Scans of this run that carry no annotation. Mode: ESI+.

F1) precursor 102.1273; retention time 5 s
| m/z | rel. int. |
|---|---|
| 53.003 | 3 |
| 60.042 | 100 |
| 60.079 | 25 |

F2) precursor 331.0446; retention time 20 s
| m/z | rel. int. |
|---|---|
| 56.963 | 12 |
| 123.999 | 5 |
| 125.098 | 4 |
| 142.007 | 6 |
| 157.018 | 3 |
| 160.017 | 5 |
| 164.011 | 4 |
| 172.017 | 5 |
| 181.052 | 4 |
| 182.021 | 7 |
| 183.032 | 4 |
| 190.027 | 4 |
| 197.046 | 4 |
| 199.062 | 14 |
| 200.009 | 3 |
| 201.042 | 7 |
| 207.029 | 4 |
| 215.055 | 4 |
| 217.072 | 13 |
| 218.019 | 4 |
| 219.051 | 6 |
| 225.040 | 30 |
| 231.050 | 7 |
| 241.034 | 4 |
| 243.049 | 78 |
| 245.028 | 6 |
| 249.060 | 4 |
| 251.018 | 4 |
| 261.059 | 26 |
| 269.027 | 33 |
| 285.095 | 6 |
| 287.037 | 100 |
| 289.017 | 4 |
| 305.047 | 99 |
| 329.082 | 4 |

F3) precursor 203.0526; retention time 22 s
| m/z | rel. int. |
|---|---|
| 82.944 | 3 |
| 96.921 | 6 |
| 104.994 | 4 |
| 120.966 | 100 |
| 162.113 | 14 |
| 203.052 | 75 |

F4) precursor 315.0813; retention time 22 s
| m/z | rel. int. |
|---|---|
| 112.896 | 5 |
| 114.892 | 11 |
| 116.891 | 5 |
| 135.004 | 4 |
| 136.939 | 3 |
| 150.976 | 100 |
| 166.951 | 4 |
| 218.952 | 4 |
| 255.111 | 3 |
| 292.874 | 32 |

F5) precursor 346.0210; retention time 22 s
| m/z | rel. int. |
|---|---|
| 82.943 | 4 |
| 98.920 | 9 |
| 112.893 | 12 |
| 114.894 | 7 |
| 115.128 | 8 |
| 130.064 | 4 |
| 136.939 | 13 |
| 150.976 | 100 |
| 165.966 | 38 |
| 181.963 | 16 |
| 186.993 | 5 |
| 227.117 | 6 |
| 232.997 | 12 |
| 233.069 | 9 |
| 242.007 | 9 |
| 262.932 | 9 |
| 263.918 | 12 |
| 263.936 | 9 |
| 292.875 | 74 |
| 302.038 | 23 |
| 314.982 | 54 |
| 315.130 | 20 |
| 346.019 | 75 |

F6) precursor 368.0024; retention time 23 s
| m/z | rel. int. |
|---|---|
| 104.992 | 7 |
| 112.895 | 8 |
| 120.967 | 14 |
| 121.970 | 3 |
| 136.938 | 4 |
| 157.041 | 5 |
| 172.850 | 9 |
| 186.996 | 12 |
| 188.001 | 7 |
| 188.834 | 8 |
| 189.001 | 12 |
| 202.969 | 27 |
| 203.928 | 6 |
| 203.973 | 33 |
| 218.940 | 4 |
| 254.856 | 18 |
| 265.052 | 6 |
| 269.940 | 13 |
| 269.999 | 11 |
| 270.829 | 73 |
| 270.960 | 8 |
| 271.004 | 9 |
| 278.003 | 9 |
| 278.893 | 3 |
| 284.969 | 46 |
| 285.974 | 100 |
| 292.871 | 3 |
| 302.031 | 7 |
| 314.993 | 7 |
| 346.035 | 16 |
| 352.835 | 25 |
| 353.028 | 40 |
| 353.139 | 5 |

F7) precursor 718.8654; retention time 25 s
| m/z | rel. int. |
|---|---|
| 112.899 | 20 |
| 136.940 | 49 |
| 218.941 | 37 |
| 234.917 | 26 |
| 276.902 | 38 |
| 284.971 | 32 |
| 292.875 | 63 |
| 294.872 | 43 |
| 294.929 | 14 |
| 300.942 | 52 |
| 308.847 | 15 |
| 310.844 | 25 |
| 316.924 | 61 |
| 332.893 | 18 |
| 392.854 | 14 |
| 392.907 | 17 |
| 414.891 | 23 |
| 440.904 | 15 |
| 456.886 | 61 |
| 464.976 | 17 |
| 469.226 | 16 |
| 469.245 | 14 |
| 472.857 | 18 |
| 482.920 | 18 |
| 490.825 | 44 |
| 496.902 | 17 |
| 529.252 | 16 |
| 538.277 | 21 |
| 538.884 | 39 |
| 546.966 | 43 |
| 554.263 | 21 |
| 554.859 | 47 |
| 555.254 | 40 |
| 588.800 | 19 |
| 620.887 | 37 |
| 718.866 | 100 |

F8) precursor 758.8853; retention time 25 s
| m/z | rel. int. |
|---|---|
| 136.940 | 24 |
| 202.969 | 5 |
| 218.942 | 30 |
| 234.917 | 20 |
| 284.972 | 19 |
| 292.875 | 6 |
| 300.947 | 55 |
| 316.921 | 59 |
| 332.894 | 12 |
| 334.892 | 3 |
| 366.971 | 6 |
| 382.953 | 15 |
| 398.924 | 25 |
| 414.898 | 11 |
| 448.974 | 4 |
| 464.954 | 33 |
| 480.929 | 61 |
| 496.902 | 23 |
| 522.910 | 3 |
| 530.846 | 4 |
| 546.954 | 19 |
| 561.147 | 4 |
| 562.928 | 50 |
| 578.903 | 70 |
| 580.911 | 3 |
| 594.875 | 14 |
| 628.816 | 4 |
| 628.954 | 5 |
| 660.904 | 25 |
| 676.892 | 5 |
| 718.863 | 7 |
| 726.762 | 4 |
| 726.907 | 6 |
| 726.938 | 28 |
| 726.979 | 5 |
| 758.889 | 100 |

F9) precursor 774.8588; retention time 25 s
| m/z | rel. int. |
|---|---|
| 136.940 | 23 |
| 166.951 | 4 |
| 202.965 | 4 |
| 218.943 | 43 |
| 234.917 | 29 |
| 284.971 | 4 |
| 300.946 | 61 |
| 308.856 | 4 |
| 316.921 | 100 |
| 332.893 | 20 |
| 334.888 | 5 |
| 382.953 | 16 |
| 398.922 | 37 |
| 414.899 | 26 |
| 448.989 | 10 |
| 464.953 | 15 |
| 480.927 | 68 |
| 496.904 | 75 |
| 512.876 | 16 |
| 546.968 | 8 |
| 562.932 | 28 |
| 578.904 | 90 |
| 594.879 | 59 |
| 594.927 | 5 |
| 610.855 | 5 |
| 660.907 | 22 |
| 676.876 | 29 |
| 715.236 | 4 |
| 726.767 | 9 |
| 726.937 | 26 |
| 726.980 | 5 |
| 758.887 | 83 |
| 758.947 | 3 |
| 759.244 | 3 |
| 759.345 | 3 |
| 774.860 | 63 |

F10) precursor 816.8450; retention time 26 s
| m/z | rel. int. |
|---|---|
| 136.942 | 18 |
| 218.942 | 21 |
| 218.959 | 6 |
| 234.916 | 33 |
| 292.875 | 21 |
| 300.947 | 34 |
| 316.920 | 100 |
| 332.897 | 31 |
| 382.944 | 8 |
| 398.925 | 41 |
| 414.900 | 22 |
| 456.882 | 10 |
| 464.950 | 6 |
| 480.925 | 52 |
| 496.897 | 78 |
| 498.896 | 5 |
| 512.884 | 9 |
| 546.785 | 6 |
| 546.966 | 8 |
| 562.919 | 21 |
| 578.903 | 76 |
| 594.884 | 65 |
| 610.868 | 15 |
| 620.888 | 12 |
| 636.867 | 9 |
| 660.896 | 11 |
| 660.918 | 17 |
| 676.882 | 39 |
| 686.952 | 6 |
| 726.944 | 8 |
| 758.862 | 12 |
| 758.886 | 51 |
| 774.862 | 89 |
| 774.921 | 5 |
| 775.299 | 7 |
| 816.842 | 37 |

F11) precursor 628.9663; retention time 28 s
| m/z | rel. int. |
|---|---|
| 176.873 | 47 |
| 300.949 | 17 |
| 319.091 | 19 |
| 334.917 | 53 |
| 340.880 | 30 |
| 341.167 | 18 |
| 382.946 | 25 |
| 431.275 | 20 |
| 456.880 | 7 |
| 464.949 | 7 |
| 472.775 | 7 |
| 485.205 | 31 |
| 489.229 | 21 |
| 509.239 | 29 |
| 520.248 | 29 |
| 525.190 | 30 |
| 525.207 | 62 |
| 536.839 | 37 |
| 537.255 | 22 |
| 542.855 | 30 |
| 543.214 | 15 |
| 559.130 | 53 |
| 561.146 | 53 |
| 563.331 | 15 |
| 569.214 | 100 |
| 594.881 | 63 |
| 595.097 | 16 |
| 595.353 | 55 |
| 595.365 | 39 |
| 596.343 | 8 |
| 597.096 | 16 |
| 597.161 | 79 |
| 597.250 | 21 |
| 597.271 | 55 |
| 597.327 | 63 |
| 597.358 | 32 |

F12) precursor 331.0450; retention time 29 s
| m/z | rel. int. |
|---|---|
| 56.967 | 8 |
| 124.008 | 5 |
| 125.107 | 6 |
| 181.065 | 4 |
| 194.032 | 6 |
| 219.068 | 4 |
| 225.055 | 6 |
| 243.063 | 23 |
| 259.058 | 5 |
| 259.139 | 3 |
| 261.077 | 6 |
| 269.039 | 5 |
| 287.054 | 18 |
| 295.007 | 7 |
| 295.020 | 15 |
| 305.064 | 22 |
| 319.096 | 100 |
| 319.125 | 11 |
| 319.151 | 4 |
| 319.253 | 4 |
| 331.047 | 60 |

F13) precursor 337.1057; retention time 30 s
| m/z | rel. int. |
|---|---|
| 96.924 | 2 |
| 136.939 | 3 |
| 171.114 | 3 |
| 177.103 | 8 |
| 179.081 | 3 |
| 194.031 | 7 |
| 199.078 | 8 |
| 203.033 | 3 |
| 217.094 | 3 |
| 219.067 | 3 |
| 225.056 | 8 |
| 243.063 | 32 |
| 255.065 | 3 |
| 255.097 | 4 |
| 255.133 | 9 |
| 261.081 | 10 |
| 269.046 | 5 |
| 283.172 | 3 |
| 285.112 | 4 |
| 287.058 | 24 |
| 293.030 | 3 |
| 295.013 | 8 |
| 295.235 | 3 |
| 305.063 | 21 |
| 305.087 | 2 |
| 319.093 | 52 |
| 319.128 | 3 |
| 319.140 | 3 |
| 319.242 | 8 |
| 319.261 | 5 |
| 331.043 | 59 |
| 331.085 | 5 |
| 331.120 | 11 |
| 331.150 | 19 |
| 331.208 | 31 |
| 337.104 | 100 |

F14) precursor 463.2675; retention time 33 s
| m/z | rel. int. |
|---|---|
| 135.079 | 3 |
| 267.123 | 8 |
| 281.137 | 4 |
| 357.269 | 8 |
| 387.180 | 52 |
| 415.211 | 39 |
| 425.136 | 33 |
| 428.137 | 9 |
| 428.330 | 5 |
| 432.238 | 100 |
| 432.280 | 10 |
| 463.266 | 54 |

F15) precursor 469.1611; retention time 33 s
| m/z | rel. int. |
|---|---|
| 355.264 | 27 |
| 373.274 | 21 |
| 387.179 | 12 |
| 408.965 | 6 |
| 409.166 | 9 |
| 415.208 | 11 |
| 425.140 | 16 |
| 432.241 | 40 |
| 432.287 | 4 |
| 446.121 | 3 |
| 463.189 | 3 |
| 463.268 | 100 |
| 469.159 | 92 |

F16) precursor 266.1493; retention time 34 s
| m/z | rel. int. |
|---|---|
| 91.051 | 3 |
| 133.063 | 3 |
| 136.091 | 16 |
| 140.044 | 2 |
| 249.072 | 19 |
| 249.112 | 19 |
| 266.152 | 100 |

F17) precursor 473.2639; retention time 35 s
| m/z | rel. int. |
|---|---|
| 59.062 | 33 |
| 453.168 | 100 |
| 473.265 | 97 |

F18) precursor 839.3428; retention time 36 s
| m/z | rel. int. |
|---|---|
| 425.136 | 24 |
| 453.168 | 100 |
| 839.339 | 13 |

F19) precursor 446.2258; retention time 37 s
| m/z | rel. int. |
|---|---|
| 119.085 | 12 |
| 135.080 | 3 |
| 415.212 | 100 |
| 417.218 | 45 |
| 429.182 | 3 |

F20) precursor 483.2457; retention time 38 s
| m/z | rel. int. |
|---|---|
| 281.132 | 4 |
| 415.213 | 74 |
| 415.276 | 7 |
| 416.212 | 7 |
| 458.808 | 5 |
| 460.271 | 100 |
| 475.163 | 4 |
| 475.286 | 52 |

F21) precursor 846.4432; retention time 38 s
| m/z | rel. int. |
|---|---|
| 119.086 | 13 |
| 135.080 | 5 |
| 281.139 | 10 |
| 415.211 | 100 |
| 432.238 | 44 |
| 846.442 | 26 |

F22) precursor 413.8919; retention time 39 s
| m/z | rel. int. |
|---|---|
| 119.082 | 12 |
| 255.970 | 10 |
| 397.204 | 100 |

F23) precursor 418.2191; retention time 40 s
| m/z | rel. int. |
|---|---|
| 115.054 | 4 |
| 117.065 | 3 |
| 119.085 | 100 |
| 120.088 | 94 |
| 121.093 | 32 |
| 122.091 | 7 |
| 134.068 | 3 |
| 135.078 | 5 |
| 136.082 | 5 |
| 284.144 | 7 |
| 383.337 | 3 |
| 397.203 | 18 |
| 397.310 | 5 |
| 414.217 | 27 |
| 418.220 | 80 |

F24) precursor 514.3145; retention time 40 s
| m/z | rel. int. |
|---|---|
| 100.112 | 16 |
| 119.085 | 31 |
| 120.088 | 15 |
| 135.080 | 31 |
| 136.084 | 15 |
| 281.139 | 7 |
| 282.142 | 9 |
| 415.213 | 14 |
| 416.215 | 100 |
| 433.240 | 7 |
| 472.178 | 3 |
| 514.315 | 99 |

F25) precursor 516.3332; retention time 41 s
| m/z | rel. int. |
|---|---|
| 101.109 | 3 |
| 102.128 | 83 |
| 415.210 | 7 |
| 416.215 | 12 |
| 514.184 | 18 |
| 514.316 | 57 |
| 516.332 | 100 |

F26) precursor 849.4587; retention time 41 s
| m/z | rel. int. |
|---|---|
| 119.085 | 23 |
| 120.089 | 12 |
| 135.080 | 5 |
| 281.139 | 6 |
| 282.142 | 6 |
| 283.146 | 3 |
| 415.211 | 48 |
| 416.215 | 100 |
| 417.218 | 95 |
| 418.220 | 46 |
| 432.238 | 26 |
| 433.241 | 51 |
| 434.244 | 50 |
| 435.246 | 25 |
| 514.318 | 4 |
| 516.331 | 15 |
| 849.450 | 66 |

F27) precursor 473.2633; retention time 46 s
| m/z | rel. int. |
|---|---|
| 59.062 | 34 |
| 453.168 | 29 |
| 473.266 | 100 |

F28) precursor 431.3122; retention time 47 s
| m/z | rel. int. |
|---|---|
| 119.085 | 41 |
| 133.064 | 9 |
| 135.081 | 14 |
| 279.125 | 3 |
| 281.137 | 6 |
| 395.295 | 5 |
| 397.200 | 4 |
| 415.212 | 100 |
| 431.316 | 12 |

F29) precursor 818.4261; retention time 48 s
| m/z | rel. int. |
|---|---|
| 119.085 | 9 |
| 135.080 | 6 |
| 281.138 | 9 |
| 331.131 | 15 |
| 387.194 | 100 |
| 404.220 | 25 |
| 415.212 | 100 |
| 432.238 | 15 |
| 460.270 | 39 |
| 801.404 | 4 |
| 818.424 | 21 |

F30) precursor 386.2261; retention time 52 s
| m/z | rel. int. |
|---|---|
| 83.050 | 7 |
| 175.014 | 5 |
| 227.047 | 3 |
| 257.057 | 10 |
| 313.119 | 97 |
| 369.182 | 100 |

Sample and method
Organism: Mus musculus
This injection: material: plasma; time: 10 months; treatment: maternal Mediterranean diet plus BPA
Dataset: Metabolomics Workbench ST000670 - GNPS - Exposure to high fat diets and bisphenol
